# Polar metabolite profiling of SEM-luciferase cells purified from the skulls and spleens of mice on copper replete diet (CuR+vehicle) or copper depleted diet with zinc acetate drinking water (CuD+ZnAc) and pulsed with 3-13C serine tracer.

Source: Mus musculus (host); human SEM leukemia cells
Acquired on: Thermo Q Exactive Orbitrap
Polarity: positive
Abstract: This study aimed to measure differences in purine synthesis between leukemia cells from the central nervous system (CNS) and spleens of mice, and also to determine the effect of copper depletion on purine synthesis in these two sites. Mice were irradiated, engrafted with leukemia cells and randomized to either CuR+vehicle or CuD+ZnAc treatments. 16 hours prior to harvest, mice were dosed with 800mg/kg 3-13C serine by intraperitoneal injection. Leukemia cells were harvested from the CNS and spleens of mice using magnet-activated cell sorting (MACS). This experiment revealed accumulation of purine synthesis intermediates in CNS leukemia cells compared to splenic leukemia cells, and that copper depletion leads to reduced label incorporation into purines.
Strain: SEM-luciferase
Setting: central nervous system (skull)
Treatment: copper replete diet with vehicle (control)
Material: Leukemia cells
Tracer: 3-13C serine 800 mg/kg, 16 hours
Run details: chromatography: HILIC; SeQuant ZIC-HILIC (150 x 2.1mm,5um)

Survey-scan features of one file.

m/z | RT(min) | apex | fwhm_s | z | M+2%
311.025 | 4.50 | 1.0e5 | 7 | - | -
337.017 | 4.52 | 1.4e6 | 15 | 1 | 12
98.071 | 4.52 | 8.5e5 | 6 | - | -
85.076 | 4.52 | 5.0e5 | 7 | - | -
168.010 | 4.52 | 4.9e5 | 10 | - | -
177.057 | 4.52 | 3.5e5 | 17 | - | -
136.039 | 4.52 | 3.2e5 | 76 | - | -
259.096 | 4.52 | 2.1e5 | 11 | - | -
256.169 | 4.52 | 1.9e5 | 8 | - | -
203.102 | 4.52 | 1.6e5 | 11 | - | -
368.406 | 4.52 | 1.6e5 | 8 | - | -
117.102 | 4.52 | 1.5e5 | 15 | - | -
106.086 | 4.52 | 1.5e5 | 10 | - | -
796.554 | 4.52 | 1.2e5 | 9 | - | -
191.163 | 4.52 | 1.2e5 | 13 | - | -
217.094 | 4.52 | 1.0e5 | 10 | - | -
255.037 | 4.54 | 1.3e6 | 16 | - | -
194.084 | 4.54 | 8.5e5 | 21 | 1 | -
112.086 | 4.54 | 8.0e5 | 8 | - | -
708.454 | 4.54 | 3.7e5 | 155 | - | -
122.071 | 4.54 | 3.6e5 | 15 | - | -
113.071 | 4.54 | 2.0e5 | 60 | - | -
156.076 | 4.54 | 1.8e5 | 23 | - | -
303.033 | 4.54 | 1.8e5 | 21 | - | -
227.136 | 4.54 | 1.6e5 | 45 | - | -
366.986 | 4.54 | 1.5e5 | 29 | - | -
161.037 | 4.56 | 2.2e5 | 19 | - | -
158.190 | 4.56 | 1.9e5 | 45 | - | -
839.604 | 4.56 | 1.7e5 | 8 | - | -
81.044 | 4.58 | 5.4e5 | 190 | - | -
457.277 | 4.58 | 2.6e5 | 11 | - | -
249.146 | 4.58 | 2.0e5 | 15 | - | -
380.318 | 4.58 | 1.9e5 | 17 | - | -
91.106 | 4.58 | 1.7e5 | 16 | - | -
290.259 | 4.58 | 1.4e5 | 52 | - | -
118.075 | 4.60 | 8.0e5 | 13 | - | -
193.154 | 4.60 | 7.6e5 | 13 | - | -
413.119 | 4.60 | 2.4e5 | 25 | - | -
267.076 | 4.60 | 2.3e5 | 156 | - | -
604.319 | 4.60 | 1.9e5 | 16 | - | -
134.108 | 4.60 | 1.9e5 | 30 | - | -
91.713 | 4.60 | 1.6e5 | 60 | - | -
118.050 | 4.62 | 1.2e6 | 9 | - | -
560.012 | 4.62 | 3.5e5 | 16 | - | -
269.080 | 4.62 | 3.0e5 | 21 | - | -
151.096 | 4.62 | 1.6e5 | 11 | - | -
817.902 | 4.64 | 1.0e6 | 31 | - | -
119.091 | 4.64 | 1.0e6 | 25 | - | -
118.077 | 4.64 | 8.3e5 | 10 | - | -
424.340 | 4.64 | 1.9e5 | 14 | - | -
143.081 | 4.64 | 1.4e5 | 10 | - | -
242.207 | 4.64 | 1.3e5 | 48 | - | -
118.095 | 4.66 | 7.8e5 | 22 | - | -
570.423 | 4.66 | 3.0e5 | 19 | - | -
91.713 | 4.66 | 2.2e5 | 27 | - | -
170.117 | 4.66 | 2.1e5 | 11 | - | -
234.144 | 4.66 | 1.6e5 | 8 | - | -
163.132 | 4.66 | 1.3e5 | 13 | - | -
205.119 | 4.68 | 1.9e5 | 13 | - | -
818.900 | 4.70 | 3.2e5 | 30 | - | -
350.994 | 4.70 | 2.5e5 | 31 | - | -
709.458 | 4.70 | 1.8e5 | 11 | - | -
99.055 | 4.70 | 1.2e5 | 9 | - | -
245.059 | 4.71 | 1.3e6 | 26 | 1 | -
119.092 | 4.71 | 7.1e5 | 25 | - | -
830.876 | 4.71 | 5.8e5 | 33 | - | -
231.093 | 4.71 | 2.3e5 | 44 | - | -
832.874 | 4.71 | 1.9e5 | 23 | - | -
512.382 | 4.71 | 1.8e5 | 63 | - | -
750.375 | 4.71 | 1.6e5 | 7 | - | -
90.657 | 4.71 | 1.0e5 | 22 | - | -
167.081 | 4.75 | 1.5e5 | 18 | - | -
158.190 | 4.75 | 1.3e5 | 18 | - | -
814.431 | 4.77 | 3.5e5 | 68 | 1 | -
796.510 | 4.77 | 1.6e5 | 70 | - | -
121.093 | 4.79 | 2.8e5 | 26 | - | -
403.096 | 4.79 | 2.6e5 | 34 | - | -
192.158 | 4.79 | 1.0e5 | 11 | - | -
207.016 | 4.81 | 3.1e5 | 36 | - | -
621.406 | 4.81 | 2.3e5 | 82 | - | -
506.224 | 4.81 | 2.1e5 | 8 | - | -
182.164 | 4.81 | 1.4e5 | 13 | - | -
332.317 | 4.81 | 1.4e5 | 39 | - | -
118.093 | 4.83 | 1.3e6 | 21 | - | -
140.068 | 4.83 | 7.2e5 | 26 | - | -
200.175 | 4.83 | 6.2e5 | 16 | - | -
344.211 | 4.83 | 5.6e5 | 34 | - | -
118.109 | 4.83 | 3.2e5 | 22 | - | -
122.071 | 4.83 | 2.9e5 | 14 | - | -
227.099 | 4.83 | 2.1e5 | 23 | - | -
724.493 | 4.83 | 2.0e5 | 16 | - | -
255.200 | 4.83 | 1.5e5 | 53 | - | -
156.101 | 4.83 | 1.5e5 | 22 | - | -
173.128 | 4.83 | 1.3e5 | 9 | - | -
118.121 | 4.85 | 1.3e6 | 11 | - | -
101.070 | 4.85 | 4.9e5 | 33 | - | -
420.296 | 4.85 | 1.6e5 | 34 | - | -
304.288 | 4.85 | 1.4e5 | 13 | - | -
230.170 | 4.85 | 1.3e5 | 24 | - | -
845.410 | 4.87 | 4.8e5 | 48 | 1 | -
